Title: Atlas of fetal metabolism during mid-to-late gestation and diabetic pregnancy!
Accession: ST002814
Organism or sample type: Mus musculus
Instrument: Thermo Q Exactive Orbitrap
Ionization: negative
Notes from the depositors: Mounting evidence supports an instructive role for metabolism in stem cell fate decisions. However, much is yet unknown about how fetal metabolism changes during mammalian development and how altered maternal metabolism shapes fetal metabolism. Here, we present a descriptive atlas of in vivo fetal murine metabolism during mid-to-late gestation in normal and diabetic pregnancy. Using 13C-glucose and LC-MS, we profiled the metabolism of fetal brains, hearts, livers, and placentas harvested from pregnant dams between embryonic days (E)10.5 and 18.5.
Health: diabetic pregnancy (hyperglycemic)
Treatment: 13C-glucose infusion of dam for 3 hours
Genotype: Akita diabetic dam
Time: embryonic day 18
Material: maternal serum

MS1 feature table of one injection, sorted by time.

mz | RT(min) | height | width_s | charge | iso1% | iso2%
337.2005 | 2.34 | 3.3e4 | 42 | - | - | -
231.0860 | 2.34 | 3.3e4 | 48 | - | - | -
171.0547 | 2.34 | 3.2e4 | 27 | - | - | -
173.9854 | 2.39 | 1.1e5 | 21 | - | - | -
98.0231 | 2.39 | 7.3e4 | 89 | - | - | -
139.0053 | 2.39 | 5.7e4 | 36 | - | - | -
130.0856 | 2.39 | 4.9e4 | 42 | - | - | -
189.1116 | 2.39 | 2.8e4 | 15 | - | - | -
245.0918 | 2.44 | 3.7e5 | 49 | 1 | 15 | -
116.0700 | 2.44 | 6.9e4 | 42 | - | - | -
191.0908 | 2.44 | 3.6e4 | 52 | - | - | -
275.1023 | 2.44 | 2.9e4 | 33 | - | - | -
121.0278 | 2.49 | 4.4e5 | 46 | - | - | -
188.0336 | 2.49 | 1.3e5 | 49 | - | - | -
105.9877 | 2.49 | 1.0e5 | 12 | - | - | -
337.0371 | 2.49 | 7.8e4 | 30 | - | - | -
415.0797 | 2.49 | 7.1e4 | 21 | - | - | -
182.9736 | 2.49 | 3.8e4 | 55 | - | - | -
276.1439 | 2.49 | 3.8e4 | 43 | - | - | -
217.0702 | 2.49 | 3.8e4 | 39 | - | - | -
274.1295 | 2.49 | 3.7e4 | 18 | - | - | -
133.0853 | 2.54 | 3.7e5 | 27 | - | - | -
241.0816 | 2.54 | 1.9e5 | 33 | - | - | -
138.0179 | 2.54 | 1.1e5 | 82 | - | - | -
295.0807 | 2.54 | 5.8e4 | 52 | - | - | -
228.1229 | 2.54 | 2.7e4 | 62 | - | - | -
99.0435 | 2.59 | 2.6e5 | 42 | - | - | -
217.0160 | 2.59 | 1.8e5 | 27 | - | - | -
182.9906 | 2.59 | 1.1e5 | 39 | - | - | -
98.9541 | 2.59 | 9.6e4 | 15 | - | - | -
569.2618 | 2.59 | 6.1e4 | 45 | - | - | -
183.0646 | 2.59 | 5.4e4 | 21 | - | - | -
277.1070 | 2.59 | 3.2e4 | 12 | - | - | -
277.0582 | 2.59 | 2.7e4 | 18 | - | - | -
465.3017 | 2.59 | 2.7e4 | 15 | - | - | -
166.0210 | 2.59 | 2.6e4 | 78 | - | - | -
181.0617 | 2.59 | 2.3e4 | 12 | - | - | -
117.0682 | 2.59 | 2.2e4 | 12 | - | - | -
121.0390 | 2.64 | 4.6e5 | 24 | 1 | 5 | -
146.0264 | 2.64 | 2.0e5 | 43 | - | - | -
727.3695 | 2.64 | 8.9e4 | 27 | 1 | 47 | -
99.0071 | 2.64 | 8.3e4 | 49 | - | - | -
484.9948 | 2.64 | 3.6e4 | 15 | - | - | -
672.4004 | 2.64 | 3.2e4 | 21 | - | - | -
328.1210 | 2.64 | 2.6e4 | 18 | - | - | -
250.1435 | 2.64 | 2.4e4 | 241 | - | - | -
160.0421 | 2.69 | 6.3e4 | 52 | - | - | -
151.0495 | 2.74 | 6.0e5 | 28 | 1 | 8 | -
242.9815 | 2.74 | 2.5e5 | 37 | - | - | -
361.0442 | 2.74 | 1.4e5 | 55 | - | - | -
144.0648 | 2.74 | 1.3e5 | 52 | - | - | -
182.9692 | 2.74 | 6.3e4 | 68 | - | - | -
417.1172 | 2.74 | 6.3e4 | 61 | - | - | -
174.0214 | 2.74 | 4.4e4 | 43 | - | - | -
255.2426 | 2.74 | 3.9e4 | 24 | - | - | -
121.0748 | 2.74 | 3.7e4 | 21 | - | - | -
227.2364 | 2.74 | 3.3e4 | 21 | - | - | -
255.2451 | 2.74 | 3.0e4 | 21 | - | - | -
165.0305 | 2.74 | 2.1e4 | 37 | - | - | -
176.0370 | 2.79 | 2.5e5 | 43 | - | - | -
263.0582 | 2.79 | 1.8e5 | 46 | - | - | -
231.0760 | 2.79 | 1.6e5 | 44 | 1 | 16 | -
173.0438 | 2.79 | 4.5e4 | 142 | - | - | -
161.0803 | 2.79 | 3.5e4 | 46 | - | - | -
280.3109 | 2.79 | 3.3e4 | 15 | - | - | -
168.0287 | 2.79 | 2.7e4 | 50 | - | - | -
195.0415 | 2.79 | 2.5e4 | 57 | - | - | -
219.0861 | 2.79 | 2.1e4 | 15 | - | - | -
220.0634 | 2.79 | 1.8e4 | 28 | - | - | -
142.0492 | 2.84 | 2.7e5 | 47 | - | - | -
188.0912 | 2.84 | 1.3e5 | 130 | - | - | -
367.0797 | 2.84 | 1.1e5 | 19 | - | - | -
186.0754 | 2.84 | 6.3e4 | 55 | - | - | -
280.2112 | 2.84 | 4.2e4 | 12 | - | - | -
199.0165 | 2.84 | 4.0e4 | 22 | - | - | -
174.0543 | 2.84 | 3.1e4 | 22 | - | - | -
273.0287 | 2.84 | 2.9e4 | 46 | - | - | -
125.0227 | 2.84 | 2.4e4 | 28 | - | - | -
315.2717 | 2.84 | 2.1e4 | 18 | - | - | -
191.0808 | 2.84 | 1.9e4 | 28 | - | - | -
182.9354 | 2.89 | 1.3e5 | 75 | - | - | -
182.9540 | 2.89 | 9.6e4 | 55 | - | - | -
96.9584 | 2.89 | 9.2e4 | 22 | - | - | -
100.0209 | 2.89 | 8.4e4 | 47 | - | - | -
113.0339 | 2.89 | 7.4e4 | 25 | - | - | -
298.9551 | 2.89 | 6.6e4 | 38 | - | - | -
336.0778 | 2.89 | 3.9e4 | 22 | - | - | -
224.0314 | 2.89 | 3.8e4 | 31 | - | - | -
413.1367 | 2.89 | 3.1e4 | 28 | - | - | -
164.9821 | 2.89 | 3.0e4 | 28 | - | - | -
277.1180 | 2.89 | 2.2e4 | 38 | - | - | -
87.0346 | 2.89 | 2.2e4 | 18 | - | - | -
85.0279 | 2.94 | 4.3e5 | 41 | - | - | -
199.0596 | 2.94 | 2.4e5 | 16 | - | - | -
155.0696 | 2.94 | 2.0e5 | 16 | - | - | -
188.0007 | 2.94 | 1.9e5 | 19 | - | - | -
177.0211 | 2.94 | 1.3e5 | 31 | - | - | -
154.0618 | 2.94 | 1.2e5 | 16 | - | - | -
144.0107 | 2.94 | 1.1e5 | 44 | - | - | -
211.0360 | 2.94 | 7.8e4 | 44 | - | - | -
137.0339 | 2.94 | 5.1e4 | 48 | - | - | -
151.0054 | 2.94 | 4.4e4 | 41 | - | - | -
138.0543 | 2.94 | 4.4e4 | 44 | - | - | -
229.1179 | 2.94 | 3.5e4 | 43 | - | - | -
194.0440 | 2.94 | 2.8e4 | 16 | - | - | -
290.0279 | 2.94 | 2.5e4 | 79 | - | - | -
272.0174 | 2.94 | 1.9e4 | 64 | - | - | -
119.0696 | 3.00 | 1.4e5 | 28 | - | - | -
353.0642 | 3.00 | 8.9e4 | 22 | - | - | -
186.0544 | 3.00 | 7.3e4 | 44 | - | - | -
169.0160 | 3.00 | 4.8e4 | 25 | - | - | -
284.0874 | 3.00 | 4.0e4 | 38 | - | - | -
188.9377 | 3.00 | 3.6e4 | 133 | - | - | -
116.9268 | 3.00 | 3.3e4 | 130 | - | - | -
459.0921 | 3.00 | 2.4e4 | 13 | - | - | -
151.0148 | 3.05 | 5.0e4 | 57 | - | - | -
283.0811 | 3.05 | 4.8e4 | 59 | - | - | -
152.0447 | 3.05 | 4.4e4 | 38 | - | - | -
153.0305 | 3.05 | 4.1e4 | 44 | - | - | -
232.1176 | 3.05 | 3.7e4 | 63 | - | - | -
182.9450 | 3.05 | 3.3e4 | 67 | - | - | -
269.0782 | 3.05 | 2.7e4 | 85 | - | - | -
255.0872 | 3.05 | 2.4e4 | 45 | - | - | -
713.3535 | 3.05 | 2.1e4 | 13 | - | - | -
168.9979 | 3.05 | 1.9e4 | 28 | - | - | -
133.9900 | 3.10 | 5.7e5 | 29 | 1 | 3 | 5
227.0658 | 3.10 | 1.2e5 | 29 | - | - | -
213.0104 | 3.10 | 3.0e4 | 25 | - | - | -
290.0617 | 3.10 | 2.4e4 | 25 | - | - | -
158.0443 | 3.10 | 1.8e4 | 38 | - | - | -
182.9906 | 3.15 | 1.1e5 | 64 | - | - | -
445.0762 | 3.15 | 7.0e4 | 25 | - | - | -
233.0111 | 3.15 | 6.8e4 | 38 | - | - | -
103.0496 | 3.15 | 5.9e4 | 16 | - | - | -
197.9616 | 3.15 | 3.4e4 | 19 | - | - | -
252.0863 | 3.15 | 2.9e4 | 45 | - | - | -
203.9957 | 3.15 | 2.9e4 | 25 | - | - | -
320.8939 | 3.15 | 1.8e4 | 19 | - | - | -
145.0124 | 3.15 | 1.7e4 | 35 | - | - | -
227.9957 | 3.21 | 1.5e5 | 25 | - | - | -
415.1523 | 3.21 | 1.1e5 | 29 | 1 | 23 | -
203.0005 | 3.21 | 9.2e4 | 22 | - | - | -
204.0978 | 3.21 | 5.5e4 | 22 | - | - | -
432.1386 | 3.21 | 4.5e4 | 19 | - | - | -
204.0730 | 3.21 | 3.1e4 | 32 | - | - | -
204.0571 | 3.21 | 2.7e4 | 29 | - | - | -
428.0894 | 3.21 | 2.3e4 | 25 | - | - | -
208.9739 | 3.21 | 2.2e4 | 42 | - | - | -
320.9758 | 3.21 | 1.7e4 | 29 | - | - | -
166.0599 | 3.21 | 1.6e4 | 48 | - | - | -
226.0470 | 3.26 | 2.0e5 | 29 | 1 | 11 | -
390.9672 | 3.26 | 1.1e5 | 32 | - | - | -
378.0299 | 3.26 | 7.4e4 | 22 | - | - | -
276.9302 | 3.26 | 7.1e4 | 143 | - | - | -
103.0266 | 3.26 | 6.2e4 | 16 | - | - | -
158.0594 | 3.26 | 5.0e4 | 39 | - | - | -
392.9640 | 3.26 | 3.9e4 | 38 | - | - | -
167.0447 | 3.26 | 3.7e4 | 67 | - | - | -
409.1384 | 3.26 | 3.4e4 | 19 | - | - | -
242.0211 | 3.26 | 3.3e4 | 35 | - | - | -
393.1080 | 3.26 | 2.7e4 | 19 | - | - | -
114.0180 | 3.26 | 2.3e4 | 38 | - | - | -
431.1199 | 3.26 | 2.2e4 | 16 | - | - | -
138.9398 | 3.26 | 2.0e4 | 86 | - | - | -
204.9116 | 3.26 | 1.9e4 | 61 | - | - | -
281.0878 | 3.26 | 1.9e4 | 16 | - | - | -
332.0109 | 3.26 | 1.7e4 | 13 | - | - | -
181.0851 | 3.26 | 1.7e4 | 19 | - | - | -
398.9524 | 3.26 | 1.7e4 | 22 | - | - | -
103.0239 | 3.26 | 1.6e4 | 16 | - | - | -
222.0756 | 3.31 | 2.2e5 | 48 | - | - | -
136.9896 | 3.31 | 8.8e4 | 29 | - | - | -
215.1022 | 3.31 | 5.8e4 | 64 | - | - | -
204.1425 | 3.31 | 5.3e4 | 29 | - | - | -
266.0398 | 3.31 | 4.6e4 | 25 | - | - | -
203.9889 | 3.31 | 4.0e4 | 29 | - | - | -
204.0551 | 3.31 | 3.7e4 | 35 | - | - | -
184.9338 | 3.31 | 3.3e4 | 19 | - | - | -
238.9845 | 3.31 | 2.5e4 | 32 | - | - | -
138.9858 | 3.31 | 2.4e4 | 70 | - | - | -
404.0261 | 3.31 | 2.4e4 | 22 | - | - | -
140.9764 | 3.31 | 2.3e4 | 70 | - | - | -
353.1952 | 3.31 | 2.2e4 | 51 | - | - | -
95.0035 | 3.31 | 2.1e4 | 64 | - | - | -
180.0651 | 3.31 | 1.9e4 | 55 | - | - | -
183.0294 | 3.37 | 1.1e5 | 45 | - | - | -
103.0272 | 3.37 | 6.4e4 | 26 | - | - | -
298.9120 | 3.37 | 5.4e4 | 108 | - | - | -
204.0343 | 3.37 | 5.1e4 | 29 | - | - | -
186.0389 | 3.37 | 2.5e4 | 29 | - | - | -
163.0698 | 3.37 | 2.0e4 | 42 | - | - | -
206.0808 | 3.37 | 1.9e4 | 13 | - | - | -
200.0913 | 3.37 | 1.8e4 | 45 | - | - | -
107.0485 | 3.42 | 6.3e4 | 39 | - | - | -
212.0846 | 3.42 | 6.1e4 | 13 | - | - | -
265.1466 | 3.42 | 1.6e4 | 23 | - | - | -
440.0743 | 3.48 | 1.2e5 | 16 | - | - | -
207.0859 | 3.48 | 1.1e5 | 42 | 1 | 16 | -
212.9999 | 3.48 | 6.1e4 | 26 | - | - | -
439.0558 | 3.48 | 5.1e4 | 16 | - | - | -
